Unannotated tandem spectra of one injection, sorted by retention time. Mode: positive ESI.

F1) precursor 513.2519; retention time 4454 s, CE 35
++++, > 60 %: 253.0914
+++, 25–60 %: 393.0565 495.3885
++, 5–25 %: 197.0804 207.2501 263.3118 271.3391 287.2557 309.8834 323.2064 340.1047 349.3203 367.4103 381.3529 397.0826 423.0263 425.2713 427.1354 435.1733 453.5008 466.9208 471.2418

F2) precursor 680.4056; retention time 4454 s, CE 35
++++, > 60 %: 301.0668
+++, 25–60 %: 549.1932
++, 5–25 %: 207.0948 218.9726 219.9111 234.9012 251.0626 262.9546 264.0872 279.1299 279.9428 294.9895 307.1095 323.1454 365.1734 366.9733 367.8953 595.1568 621.2667 644.9571 645.8820 663.1225

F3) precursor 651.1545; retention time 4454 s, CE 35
++++, > 60 %: 271.0859 272.1232 520.1251
+++, 25–60 %: 519.1556
++, 5–25 %: 434.1459 476.1110 565.1224 566.0252 633.7010 634.5778
+, ≤ 5 %: 404.1531 502.1700 635.3020

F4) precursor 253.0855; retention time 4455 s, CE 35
++++, > 60 %: 150.9690
++, 5–25 %: 128.9999 152.0660 197.0936 225.1193 235.0546 237.9868

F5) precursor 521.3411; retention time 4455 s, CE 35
++++, > 60 %: 261.1254
++, 5–25 %: 271.0615 272.2926 461.2722 463.3677 503.3338
+, ≤ 5 %: 188.8682 243.2137 249.0110 273.1538 298.3569 364.9645

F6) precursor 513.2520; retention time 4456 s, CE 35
++++, > 60 %: 253.1694
+++, 25–60 %: 439.2217 453.3228
++, 5–25 %: 209.2033 267.1360 269.0552 283.2898 285.1644 323.2405 352.9957 367.1915 381.2591 392.9482 395.2110 422.9313 425.1505 455.3658 467.4077 476.6780 477.3981 479.4834 495.3215

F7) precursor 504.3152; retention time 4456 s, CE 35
++++, > 60 %: 325.0677 486.0517 486.8969
+++, 25–60 %: 307.2084 468.4135
++, 5–25 %: 169.0032 185.1534 238.1509 269.1987 288.0979 306.0926 310.1951 385.0939 396.1810 425.4514 441.7503 451.1220 453.3308 458.2418 469.3615 470.3448 481.3413

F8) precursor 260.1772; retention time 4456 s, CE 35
++++, > 60 %: 144.0248 145.0253 162.0318
+++, 25–60 %: 242.1139 243.1350
+, ≤ 5 %: 204.1427

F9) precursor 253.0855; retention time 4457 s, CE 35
++++, > 60 %: 150.9318
+++, 25–60 %: 152.0204
++, 5–25 %: 128.9936 225.0027 238.1159 239.0275
+, ≤ 5 %: 102.9605 129.9333 197.0963 226.1037 236.1654

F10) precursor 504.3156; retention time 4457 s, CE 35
++++, > 60 %: 325.1704
+++, 25–60 %: 330.6844 486.1573 487.0455
++, 5–25 %: 210.9066 215.1292 233.1154 307.1349 309.2099 399.2727 430.1364 469.1025
+, ≤ 5 %: 177.0720 179.0347 229.0293 313.0449 349.2512 359.3542 360.6993 367.9733 440.4402

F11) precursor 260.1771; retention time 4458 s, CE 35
++++, > 60 %: 143.9996 145.0547 162.0527
+++, 25–60 %: 242.1932 243.1288
+, ≤ 5 %: 219.1597 232.1910

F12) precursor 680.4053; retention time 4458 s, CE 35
++++, > 60 %: 550.1854 646.4776
+++, 25–60 %: 208.9705 220.9813 252.0210 253.0350 264.9951 302.2948 368.2463 369.0230
++, 5–25 %: 219.0125 234.9212 236.0876 237.0517 324.0687 366.3907 367.1153 439.3152 454.9848 507.5520 570.1944 622.3367

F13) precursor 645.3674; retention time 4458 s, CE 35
++++, > 60 %: 627.2997
+++, 25–60 %: 357.2676 428.4147 515.1534 613.2469
++, 5–25 %: 238.9064 309.2205 354.2259 398.9853 425.9819 430.0903 453.3114 469.1113 471.0675 497.2624 513.3159 531.3276 555.0477 557.2235 563.3919 585.7069 599.0876

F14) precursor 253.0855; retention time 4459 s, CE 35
++++, > 60 %: 150.9345
+++, 25–60 %: 151.9511
++, 5–25 %: 128.8948 130.0460 196.9920 225.0591 238.0877 239.0649
+, ≤ 5 %: 198.0917 226.2584

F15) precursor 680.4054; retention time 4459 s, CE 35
++++, > 60 %: 253.0608 301.1638 302.2028 646.7963
+++, 25–60 %: 206.9516 209.0938 234.9659 236.2378 251.0424 252.0664 263.1298 264.9949 309.1462 323.0438 366.9942 368.0728 413.0140 550.1644 645.4286
++, 5–25 %: 280.9562 369.2211 650.4826

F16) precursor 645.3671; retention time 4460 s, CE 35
++++, > 60 %: 627.2335
+++, 25–60 %: 240.7856 267.1454 280.9161 340.1463 340.8977 411.0038 415.1960 444.1093 451.4822 517.4990 557.2992 558.5285 597.8961 601.3387 613.4030
++, 5–25 %: 313.2839 457.3733 459.2488 497.2853 529.4645 628.8969

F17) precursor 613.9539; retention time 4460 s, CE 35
++++, > 60 %: 553.2885 569.4534 574.9858 595.1185 596.0995
+++, 25–60 %: 267.1583 299.0490 312.1597 321.3546 365.2773 383.2719 406.8947 423.4294 439.3859 441.2596 447.1049 451.6661 486.2339 488.2054 523.6235 525.5772 583.3111

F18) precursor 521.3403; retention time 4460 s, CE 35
++++, > 60 %: 261.2513 262.2072
+++, 25–60 %: 504.4104
++, 5–25 %: 205.1277 270.7339 293.1844 303.9236 356.1501 360.2706 364.4511 366.4540 385.7078 425.3089 447.4394 457.4520 476.0790 478.5361 480.9667 486.6783 490.2394 495.5982 505.2843

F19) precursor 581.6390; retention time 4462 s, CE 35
++++, > 60 %: 449.1493 563.4036
+++, 25–60 %: 305.2227 321.1990 399.4578 421.4448 463.5299 467.4203 495.7747 537.3321 545.2059 546.1003 547.6642
++, 5–25 %: 267.3373 323.2475 407.4719 411.2346 437.4404 441.2090 456.5270 506.2551 523.3013

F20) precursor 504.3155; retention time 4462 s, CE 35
++++, > 60 %: 301.0820 487.4013
++, 5–25 %: 227.1518 230.9766 265.1959 291.0513 305.1240 325.3248 326.1723 357.1152 361.1071 369.2161 410.2110 430.0190 431.2018 443.4299 447.3940 459.2795 462.1210 469.8070 470.5492 495.7238

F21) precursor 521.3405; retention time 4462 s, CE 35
++++, > 60 %: 261.1192 262.1283
+++, 25–60 %: 410.8033 504.3917
++, 5–25 %: 163.0524 258.9496 272.1685 280.8775 285.2421 309.0986 331.0173 350.9990 371.1968 385.2219 390.9803 422.0164 436.3874 449.5368 463.0781 466.2653 486.6766 499.9221

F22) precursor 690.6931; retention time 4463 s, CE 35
++++, > 60 %: 672.3405
++, 5–25 %: 234.9768 329.3058 352.1189 368.4195 389.2027 401.2924 442.2642 487.0713 527.5838 529.3209 541.8959 562.2475 566.2935 584.1304 602.1270 627.0112 637.0215 644.4469 654.5449 657.3434 662.7278

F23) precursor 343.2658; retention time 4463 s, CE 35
++++, > 60 %: 325.2024
+, ≤ 5 %: 307.3177

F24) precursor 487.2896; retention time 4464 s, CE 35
++++, > 60 %: 469.4480
+++, 25–60 %: 413.0985 431.2472 441.1155 443.4884
++, 5–25 %: 205.2209 209.2182 247.0611 293.3552 313.2911 339.1599 343.2829 355.1099 378.1924 397.4474 404.8637 408.4069 429.2860 433.1681 451.3819 455.9786 478.4004

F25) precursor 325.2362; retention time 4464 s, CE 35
++++, > 60 %: 233.1700 269.2552
+++, 25–60 %: 215.2425 268.1199 307.1612
++, 5–25 %: 297.1900
+, ≤ 5 %: 134.9691 149.1256 159.1515 205.0338 235.2009 251.2332 267.0691 283.1558

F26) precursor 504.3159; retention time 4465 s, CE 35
++++, > 60 %: 301.1770 487.3677
++, 5–25 %: 241.0823 248.0455 259.0698 283.0225 285.1967 308.1827 325.3867 326.2776 327.3293 332.3064 341.2975 349.1463 361.1993 381.2610 442.2118 444.8031 459.2439 469.5376 475.4876 477.5295

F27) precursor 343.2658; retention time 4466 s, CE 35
++++, > 60 %: 325.2401
+, ≤ 5 %: 307.1766

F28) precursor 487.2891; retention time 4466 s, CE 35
++++, > 60 %: 469.2205
+++, 25–60 %: 237.2228 431.0670
++, 5–25 %: 214.9433 235.0786 255.0331 276.1955 293.1647 295.1662 299.2304 339.2555 343.0854 357.1384 357.9907 387.1467 394.9219 413.3436 413.9538 414.8521 441.1668 443.3779 453.3722

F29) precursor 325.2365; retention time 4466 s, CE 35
++++, > 60 %: 233.1352 269.1816
+++, 25–60 %: 215.2375 268.1940 307.1280
++, 5–25 %: 251.1701 267.1311
+, ≤ 5 %: 135.0207 149.0920 159.0827 205.2467 213.0912 235.1513 279.1633 283.1439 289.1465 297.1617

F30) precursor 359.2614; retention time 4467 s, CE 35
++++, > 60 %: 341.3355
++, 5–25 %: 105.9984 313.1113 314.2595 323.3303 342.3930
+, ≤ 5 %: 331.0633

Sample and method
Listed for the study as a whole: Petroselinum crispum, blank sample
Acquired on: LTQ-FT (Thermo Fisher Scientific)
Sample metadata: treatment: greenhouse grown, 15N labeled; organism: Petroselinum crispum; cultivar: Paramount
Data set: LC-MS analysis of parsley
Repository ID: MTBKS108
